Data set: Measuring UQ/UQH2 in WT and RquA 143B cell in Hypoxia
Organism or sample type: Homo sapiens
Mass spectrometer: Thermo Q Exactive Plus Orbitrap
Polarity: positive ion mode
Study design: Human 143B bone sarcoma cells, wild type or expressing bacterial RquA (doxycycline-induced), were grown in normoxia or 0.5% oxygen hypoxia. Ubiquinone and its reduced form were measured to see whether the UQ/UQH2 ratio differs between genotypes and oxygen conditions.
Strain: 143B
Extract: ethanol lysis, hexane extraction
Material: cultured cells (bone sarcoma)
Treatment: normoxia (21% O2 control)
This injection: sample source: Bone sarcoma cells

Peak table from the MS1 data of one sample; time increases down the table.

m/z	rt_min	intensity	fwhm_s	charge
863.013	9.73	8.3e4	2	-
889.525	9.73	1.6e5	1	-
807.593	9.73	1.6e5	3	-
845.474	9.73	1.5e5	1	-
770.037	9.73	1.5e5	1	-
856.488	9.73	1.2e5	2	-
874.493	9.73	1.1e5	1	-
752.020	9.73	1.0e5	2	-
895.481	9.73	1.0e5	1	-
888.522	9.73	1.0e5	2	-
893.473	9.73	1.0e5	1	-
854.994	9.73	9.3e4	2	-
837.992	9.73	8.6e4	2	-
833.596	9.73	8.2e4	3	-
684.892	9.73	7.7e4	2	-
843.477	9.74	1.4e5	1	-
779.031	9.74	1.3e5	1	-
767.066	9.74	1.2e5	1	-
861.993	9.74	8.9e4	1	-
868.008	9.74	6.6e4	1	-
922.494	9.74	6.4e4	1	-
616.874	9.74	3.9e4	1	-
817.088	9.74	1.5e5	1	-
697.396	9.74	1.4e5	2	-
802.078	9.74	1.2e5	1	-
809.090	9.74	1.2e5	2	-
780.053	9.74	1.2e5	2	-
766.034	9.74	1.2e5	2	-
942.461	9.74	1.1e5	1	-
885.484	9.74	1.1e5	1	-
864.000	9.74	9.8e4	2	1
884.485	9.74	8.4e4	2	-
840.003	9.74	7.9e4	2	-
741.034	9.74	6.4e4	1	-
681.430	9.74	3.6e4	1	-
834.481	9.74	1.5e5	2	2
851.496	9.74	1.3e5	1	-
819.608	9.74	1.2e5	1	-
835.979	9.74	1.1e5	1	-
870.475	9.74	1.1e5	2	-
847.003	9.74	1.1e5	2	-
916.454	9.74	1.0e5	1	-
894.477	9.74	7.9e4	1	-
685.394	9.74	5.1e4	1	-
737.038	9.74	4.7e4	1	-
696.896	9.74	4.5e4	1	-
768.032	9.74	1.6e5	1	-
737.539	9.74	1.2e5	2	2
605.822	9.74	1.1e5	4	-
829.489	9.74	9.8e4	3	-
897.494	9.74	7.7e4	2	-
748.032	9.74	7.5e4	1	-
942.469	9.74	1.4e5	2	-
882.501	9.74	1.1e5	2	-
746.048	9.74	1.1e5	1	-
830.664	9.74	9.8e4	1	-
745.037	9.74	9.1e4	4	-
838.003	9.74	8.5e4	1	-
741.023	9.74	8.0e4	1	1
839.006	9.74	7.6e4	1	-
836.998	9.74	7.6e4	2	-
605.824	9.74	1.3e5	1	1
661.381	9.74	1.2e5	4	-
856.510	9.74	1.1e5	1	-
848.994	9.74	9.5e4	1	-
750.015	9.74	7.8e4	1	-
766.249	9.74	7.5e4	2	-
739.025	9.74	4.9e4	1	-
803.664	9.75	1.1e5	1	-
843.002	9.75	9.0e4	1	-
651.532	9.75	6.3e4	7	-
636.497	9.75	3.2e4	5	-
777.535	9.75	1.5e5	2	-
832.602	9.75	1.5e5	4	-
660.382	9.75	1.0e5	6	-
746.039	9.75	9.9e4	3	-
766.425	9.75	8.2e4	5	-
659.369	9.75	4.3e4	1	-
600.598	9.75	3.4e4	4	-
703.380	9.75	1.4e5	6	-
853.478	9.75	1.2e5	1	-
606.326	9.75	1.1e5	2	2
943.481	9.75	1.0e5	3	1
748.255	9.75	8.9e4	4	-
853.675	9.75	8.2e4	3	-
829.697	9.75	8.0e4	3	-
872.512	9.75	7.9e4	1	-
799.507	9.75	7.8e4	1	-
760.304	9.75	7.6e4	4	-
876.520	9.75	6.7e4	1	-
890.668	9.75	6.6e4	4	-
892.684	9.75	6.5e4	4	-
662.387	9.75	4.8e4	2	-
660.877	9.75	1.4e5	2	1
613.619	9.75	1.2e5	3	-
786.030	9.75	1.2e5	1	-
698.512	9.75	1.0e5	7	1
777.642	9.75	8.0e4	6	-
867.666	9.75	6.5e4	3	-
660.491	9.75	3.7e4	2	-
